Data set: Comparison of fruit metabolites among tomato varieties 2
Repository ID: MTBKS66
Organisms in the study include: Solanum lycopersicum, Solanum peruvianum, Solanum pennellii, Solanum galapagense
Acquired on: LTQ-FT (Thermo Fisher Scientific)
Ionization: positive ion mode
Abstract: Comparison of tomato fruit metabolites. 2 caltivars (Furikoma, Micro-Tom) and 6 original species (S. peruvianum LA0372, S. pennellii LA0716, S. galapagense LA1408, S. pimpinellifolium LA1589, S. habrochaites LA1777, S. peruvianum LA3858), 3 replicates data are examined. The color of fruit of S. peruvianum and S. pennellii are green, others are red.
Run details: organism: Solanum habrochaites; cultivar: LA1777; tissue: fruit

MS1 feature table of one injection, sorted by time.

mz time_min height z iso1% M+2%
308.000 9.91 9.8e3 - - -
244.093 9.94 4.8e4 - - -
204.087 9.94 2.2e4 - - -
266.232 9.97 1.5e4 - - -
391.284 9.97 1.2e4 - - -
810.873 9.97 8.9e3 - - -
222.097 10.00 1.7e4 - - -
342.085 10.02 4.1e4 - - -
556.092 10.02 2.6e4 - - -
234.060 10.05 3.9e4 - - -
402.087 10.11 4.3e4 - - -
409.019 10.11 3.8e4 - - -
404.034 10.11 2.5e4 - - -
438.980 10.11 1.9e4 - - -
437.972 10.11 1.4e4 - - -
619.057 10.11 1.2e4 - - -
423.017 10.14 4.0e4 - - -
249.206 10.14 3.5e4 - - -
500.048 10.14 3.4e4 - - -
631.007 10.14 1.7e4 - - -
376.042 10.14 1.6e4 - - -
322.077 10.14 1.2e4 - - -
596.061 10.17 2.9e4 2 42 -
692.074 10.17 1.6e4 - - -
599.057 10.17 1.2e4 - - -
253.092 10.17 1.1e4 - - -
823.034 10.17 7.6e3 - - -
769.114 10.21 7.9e4 1 21 -
1153.167 10.21 6.3e4 1 49 -
230.990 10.21 4.8e4 - - -
1249.180 10.21 4.2e4 2 80 -
1153.669 10.21 4.1e4 2 76 -
577.088 10.21 3.9e4 - - -
407.043 10.21 1.5e4 - - -
1153.130 10.21 9.4e3 - - -
799.104 10.21 7.8e3 - - -
577.079 10.21 7.0e3 - - -
234.064 10.21 7.0e3 - - -
238.092 10.24 1.9e4 - - -
324.207 10.24 1.3e4 - - -
500.549 10.24 1.1e4 - - -
163.060 10.24 9.2e3 - - -
230.990 10.27 5.0e4 - - -
204.087 10.27 2.3e4 - - -
207.159 10.27 1.3e4 - - -
308.021 10.27 1.3e4 - - -
786.141 10.27 1.3e4 - - -
382.029 10.27 1.1e4 - - -
210.061 10.31 7.8e4 - - -
379.039 10.31 3.7e4 - - -
601.046 10.31 2.0e4 - - -
801.307 10.31 1.5e4 1 55 -
380.032 10.34 8.1e4 - - -
377.041 10.34 4.4e4 - - -
906.427 10.37 2.3e4 2 93 -
193.035 10.40 1.4e4 - - -
195.088 10.43 1.7e4 - - -
391.284 10.43 1.0e4 - - -
268.104 10.43 9.8e3 - - -
379.039 10.47 3.5e4 - - -
198.185 10.50 1.4e4 - - -
539.628 10.50 8.6e3 - - -
234.061 10.59 1.5e4 - - -
360.150 10.59 8.8e3 - - -
266.232 10.65 1.6e4 - - -
1118.719 10.65 1.1e4 - - -
551.351 10.65 9.8e3 2 78 -
222.097 10.65 7.1e3 - - -
332.134 10.68 3.8e4 - - -
249.206 10.68 3.6e4 - - -
163.060 10.68 1.0e4 - - -
541.280 10.70 1.1e4 - - -
818.410 10.76 1.5e4 - - -
325.113 10.76 1.4e4 - - -
198.185 10.76 1.4e4 - - -
376.029 10.76 9.8e3 - - -
469.353 10.79 1.7e4 1 34 -
308.000 10.79 1.0e4 - - -
206.102 10.79 8.6e3 - - -
179.118 10.82 2.9e4 - - -
343.186 10.82 1.5e4 - - -
138.091 10.82 1.3e4 - - -
810.432 10.82 9.0e3 1 38 -
539.623 10.82 8.5e3 - - -
207.159 10.85 1.1e4 - - -
610.210 10.85 1.1e4 - - -
469.353 10.88 1.6e4 - - -
138.091 10.88 1.3e4 - - -
143.118 10.88 1.0e4 - - -
179.118 10.91 3.5e4 - - -
812.417 10.91 9.4e3 - - -
539.606 10.91 8.3e3 - - -
266.232 10.94 1.5e4 - - -
171.076 10.94 1.4e4 - - -
179.118 11.03 5.0e4 - - -
325.112 11.03 1.1e4 - - -
252.217 11.05 1.0e4 - - -
294.264 11.14 2.5e4 - - -
376.028 11.14 8.6e3 - - -
180.121 11.14 8.0e3 - - -
249.206 11.16 3.4e4 - - -
540.611 11.19 2.7e4 3 79 -
284.099 11.19 1.4e4 - - -
198.185 11.19 1.2e4 - - -
325.113 11.19 1.1e4 - - -
380.032 11.22 8.2e4 - - -
269.812 11.22 8.8e3 - - -
378.025 11.22 8.7e3 - - -
179.118 11.25 4.6e4 - - -
324.207 11.25 1.3e4 - - -
307.083 11.27 5.3e4 2 27 -
173.128 11.30 2.8e4 - - -
386.290 11.30 1.0e4 - - -
539.614 11.30 1.0e4 - - -
359.750 11.33 8.2e3 - - -
138.091 11.36 2.2e4 - - -
198.185 11.36 1.2e4 - - -
755.062 11.36 7.1e3 - - -
551.852 11.42 7.3e3 - - -
1139.646 11.44 9.7e3 - - -
234.061 11.44 8.0e3 - - -
810.372 11.47 1.5e4 - - -
1238.771 11.47 9.9e3 1 66 -
344.243 11.47 7.3e3 - - -
364.065 11.50 4.3e4 - - -
1119.720 11.50 9.0e3 - - -
179.118 11.60 5.2e4 - - -
249.206 11.60 3.1e4 - - -
343.186 11.60 1.6e4 - - -
286.092 11.63 8.3e3 - - -
138.091 11.66 1.6e4 - - -
266.232 11.66 1.6e4 - - -
294.264 11.69 2.4e4 - - -
540.945 11.69 2.0e4 3 57 -
286.103 11.72 6.5e4 - - -
379.038 11.72 4.1e4 - - -
188.055 11.75 2.6e4 - - -
198.185 11.75 1.5e4 - - -
810.932 11.75 1.1e4 - - -
382.029 11.75 9.1e3 - - -
325.139 11.75 8.1e3 - - -
173.128 11.78 8.0e4 - - -
195.088 11.78 1.2e4 - - -
132.102 11.81 1.8e4 - - -
610.210 11.81 1.5e4 - - -
810.873 11.81 1.3e4 - - -
142.097 11.81 1.1e4 - - -
398.201 11.84 8.3e4 - - -
319.149 11.84 4.9e4 - - -
516.227 11.87 7.0e4 - - -
132.102 11.87 5.0e4 - - -
380.300 11.87 4.3e4 - - -
338.253 11.87 2.6e4 - - -
474.217 11.87 1.9e4 - - -
307.186 11.87 1.8e4 - - -
376.028 11.87 1.0e4 - - -
378.025 11.87 1.0e4 - - -
818.911 11.90 1.3e4 - - -
612.206 11.96 1.0e4 - - -
207.159 11.96 1.0e4 - - -
309.997 11.99 1.1e4 - - -
391.284 11.99 8.6e3 - - -
143.118 12.02 1.0e4 - - -
223.108 12.05 5.0e4 - - -
249.206 12.05 2.7e4 - - -
469.353 12.05 2.1e4 - - -
145.579 12.08 2.3e4 - - -
188.055 12.11 7.3e4 - - -
138.091 12.19 3.8e4 - - -
132.102 12.24 5.3e4 - - -
386.289 12.24 3.3e4 - - -
381.035 12.36 1.4e4 - - -
249.206 12.42 3.1e4 - - -
207.159 12.47 9.0e3 - - -
198.185 12.50 1.2e4 - - -
266.232 12.52 1.8e4 - - -
252.217 12.52 1.1e4 - - -
377.041 12.55 4.2e4 - - -
249.206 12.55 3.3e4 - - -
204.087 12.55 1.6e4 - - -
324.207 12.55 1.4e4 - - -
142.097 12.55 1.4e4 - - -
268.061 12.58 8.2e3 - - -
286.094 12.60 1.8e4 - - -
391.284 12.60 1.2e4 - - -
383.145 12.63 5.1e4 - - -
327.119 12.63 4.2e4 - - -
207.159 12.63 9.2e3 - - -
309.997 12.66 1.1e4 - - -
384.132 12.66 9.4e3 - - -
252.217 12.66 9.0e3 - - -
286.088 12.66 8.4e3 - - -
469.353 12.69 2.2e4 - - -
277.091 12.71 4.0e4 - - -
376.042 12.71 2.3e4 1 21 -
374.108 12.71 2.2e4 - - -
369.166 12.71 1.4e4 - - -
381.035 12.71 1.2e4 - - -
239.212 12.71 7.4e3 - - -
282.155 12.74 7.1e3 - - -
142.097 12.77 1.9e4 - - -
195.088 12.77 1.4e4 - - -
413.191 12.77 1.2e4 - - -
397.157 12.77 6.7e3 - - -
380.032 12.80 8.4e4 - - -
541.281 12.80 1.3e4 - - -
173.128 12.80 1.3e4 - - -
379.038 12.83 4.9e4 - - -
377.041 12.83 4.6e4 - - -
236.184 12.83 2.8e4 - - -
637.224 12.83 2.1e4 1 34 -
378.039 12.83 1.9e4 - - -
810.432 12.83 1.3e4 - - -
143.118 12.83 1.1e4 - - -
551.351 12.83 1.1e4 - - -
266.232 12.86 1.9e4 - - -
251.112 12.86 9.0e3 - - -
1146.750 12.86 7.5e3 - - -
294.264 12.89 2.4e4 - - -
538.127 12.89 2.3e4 - - -
221.092 12.89 1.5e4 - - -
142.097 12.92 1.8e4 - - -
610.294 12.92 1.1e4 - - -
812.419 12.92 8.5e3 - - -
294.118 12.95 3.9e4 - - -
322.149 12.95 2.0e4 - - -
885.365 12.95 1.8e4 - - -
279.107 12.98 2.0e4 - - -
315.048 12.98 1.6e4 - - -
562.176 12.98 1.4e4 - - -
378.024 12.98 6.7e3 - - -
1123.676 12.98 6.7e3 - - -
207.159 13.00 1.1e4 - - -
810.934 13.00 1.0e4 - - -
286.092 13.04 6.6e4 - - -
377.041 13.04 4.6e4 1 11 -
285.083 13.07 1.4e4 - - -
327.119 13.07 1.4e4 - - -
204.087 13.10 9.8e3 - - -
1102.663 13.10 7.5e3 - - -
469.353 13.13 2.0e4 - - -
1139.650 13.15 1.0e4 - - -
247.108 13.18 2.2e4 - - -
184.060 13.18 1.8e4 - - -
792.332 13.18 9.8e3 - - -
369.187 13.18 9.2e3 - - -
198.185 13.21 1.6e4 - - -
143.118 13.21 1.2e4 - - -
377.041 13.24 4.3e4 - - -
142.098 13.24 1.9e4 - - -
266.232 13.24 1.9e4 - - -
336.311 13.24 1.3e4 - - -
811.436 13.24 7.4e3 - - -
529.181 13.27 1.1e4 - - -
142.097 13.30 2.4e4 - - -
294.264 13.30 2.3e4 - - -
249.206 13.33 2.9e4 - - -
350.090 13.33 1.0e4 - - -
469.353 13.35 2.2e4 - - -
413.191 13.35 1.3e4 - - -
612.208 13.35 8.0e3 - - -
327.119 13.38 4.1e4 - - -
281.113 13.38 1.7e4 - - -
1124.679 13.40 6.6e3 - - -
207.159 13.43 1.2e4 - - -
306.181 13.46 2.0e4 - - -
541.281 13.49 1.2e4 - - -
142.097 13.51 2.6e4 - - -
143.118 13.51 1.1e4 - - -
540.612 13.57 3.8e4 - - -
580.150 13.60 2.9e4 - - -
224.076 13.60 1.4e4 - - -
309.998 13.60 1.4e4 - - -
248.076 13.60 1.1e4 - - -
377.041 13.63 4.9e4 - - -
344.134 13.63 2.7e4 - - -
568.138 13.63 2.1e4 - - -
195.088 13.63 1.6e4 - - -
207.050 13.63 1.5e4 - - -
631.186 13.63 1.5e4 - - -
374.113 13.63 1.4e4 - - -
913.936 13.63 7.2e3 - - -
427.207 13.65 4.8e4 - - -
294.264 13.65 2.4e4 - - -
818.912 13.65 1.4e4 - - -
236.184 13.68 3.7e4 - - -
249.206 13.68 3.2e4 - - -
1101.658 13.68 6.8e3 - - -
198.185 13.71 1.4e4 - - -
1495.776 13.71 9.4e3 - - -
394.322 13.71 7.9e3 - - -
380.148 13.74 2.3e4 - - -
432.149 13.74 2.0e4 - - -
207.159 13.74 1.2e4 - - -
278.223 13.77 2.6e4 - - -
452.101 13.77 1.6e4 - - -
160.128 13.77 1.5e4 - - -
252.217 13.77 1.3e4 - - -
711.176 13.77 8.5e3 - - -
235.182 13.80 2.2e4 - - -
432.150 13.82 4.4e4 - - -
190.107 13.82 2.0e4 - - -
549.123 13.82 1.0e4 - - -
810.397 13.85 3.4e4 - - -
376.042 13.88 2.3e4 - - -
1140.650 13.88 9.1e3 - - -
611.286 13.91 2.3e4 - - -
224.186 13.91 1.3e4 - - -
214.144 13.94 3.2e4 - - -
591.218 13.94 1.6e4 - - -
296.113 13.97 3.7e4 2 39 -
142.097 13.97 2.6e4 - - -
427.207 14.00 2.7e4 - - -
381.035 14.00 1.7e4 - - -
488.239 14.00 1.5e4 - - -
551.352 14.00 9.5e3 - - -
1123.676 14.03 7.9e3 - - -
379.186 14.06 3.3e4 - - -
266.232 14.06 2.4e4 - - -
485.128 14.06 1.1e4 - - -
378.039 14.08 2.3e4 - - -
143.118 14.08 9.2e3 - - -
819.414 14.08 8.3e3 - - -
470.357 14.08 6.6e3 - - -
425.155 14.11 7.3e4 1 20 -
380.027 14.11 1.2e4 - - -
325.113 14.11 9.2e3 - - -
207.112 14.14 5.6e4 - - -
166.086 14.17 7.2e4 - - -
547.249 14.20 3.8e4 - - -
464.122 14.23 3.3e4 - - -
166.086 14.23 1.5e4 - - -
810.371 14.23 1.1e4 - - -
458.202 14.26 1.8e4 - - -
1102.664 14.26 7.0e3 - - -
906.264 14.29 2.4e4 - - -
378.024 14.31 6.9e3 - - -
603.218 14.34 5.0e4 1 34 -
469.145 14.34 4.7e4 - - -
322.626 14.34 3.3e4 - - -
252.217 14.34 1.1e4 - - -
142.097 14.37 3.2e4 - - -
249.206 14.37 3.1e4 - - -
240.181 14.37 1.8e4 - - -
198.185 14.37 1.4e4 - - -
705.166 14.40 4.1e4 1 35 -
490.134 14.40 2.0e4 - - -
705.152 14.40 7.5e3 - - -
1101.662 14.40 7.0e3 - - -
357.213 14.43 2.8e4 - - -
811.917 14.43 2.8e4 - - -
293.123 14.43 1.8e4 - - -
382.029 14.43 1.4e4 - - -
758.213 14.43 1.2e4 - - -
235.182 14.46 2.4e4 - - -
199.029 14.46 8.2e3 - - -
236.184 14.49 3.7e4 - - -
787.229 14.49 1.3e4 - - -
609.299 14.49 1.1e4 - - -
325.113 14.49 1.1e4 - - -
239.212 14.49 9.6e3 - - -
377.041 14.52 4.9e4 - - -
290.196 14.52 2.3e4 - - -
412.200 14.54 3.6e4 - - -
266.233 14.54 3.0e4 - - -
691.172 14.54 1.8e4 - - -
195.088 14.54 1.3e4 - - -
551.352 14.54 9.7e3 - - -
460.138 14.60 2.4e4 - - -
346.121 14.60 2.2e4 - - -
811.416 14.63 8.4e4 - - -
379.039 14.63 4.7e4 - - -
294.264 14.63 2.4e4 - - -
486.224 14.66 1.4e4 - - -
335.134 14.66 1.4e4 - - -
811.401 14.66 1.2e4 - - -
648.171 14.69 6.9e4 1 22 -
412.196 14.69 1.1e4 - - -
143.118 14.69 9.0e3 - - -
1123.679 14.69 7.5e3 - - -
381.036 14.72 1.7e4 - - -
251.139 14.75 6.7e4 1 22 -
290.196 14.75 1.1e4 - - -
249.206 14.77 3.2e4 - - -
610.273 14.77 2.5e4 - - -
235.118 14.77 2.2e4 - - -
524.198 14.77 2.2e4 - - -
291.108 14.77 2.0e4 - - -
507.171 14.77 1.8e4 - - -
481.204 14.80 4.5e4 - - -
239.212 14.80 8.8e3 - - -
810.949 14.83 7.5e3 - - -
540.938 14.83 6.7e3 - - -
236.184 14.85 4.1e4 - - -
142.098 14.85 3.7e4 - - -
327.107 14.85 2.7e4 - - -
469.354 14.85 2.0e4 - - -
612.208 14.85 1.1e4 - - -
379.038 14.88 5.4e4 1 11 32
301.128 14.88 2.7e4 - - -
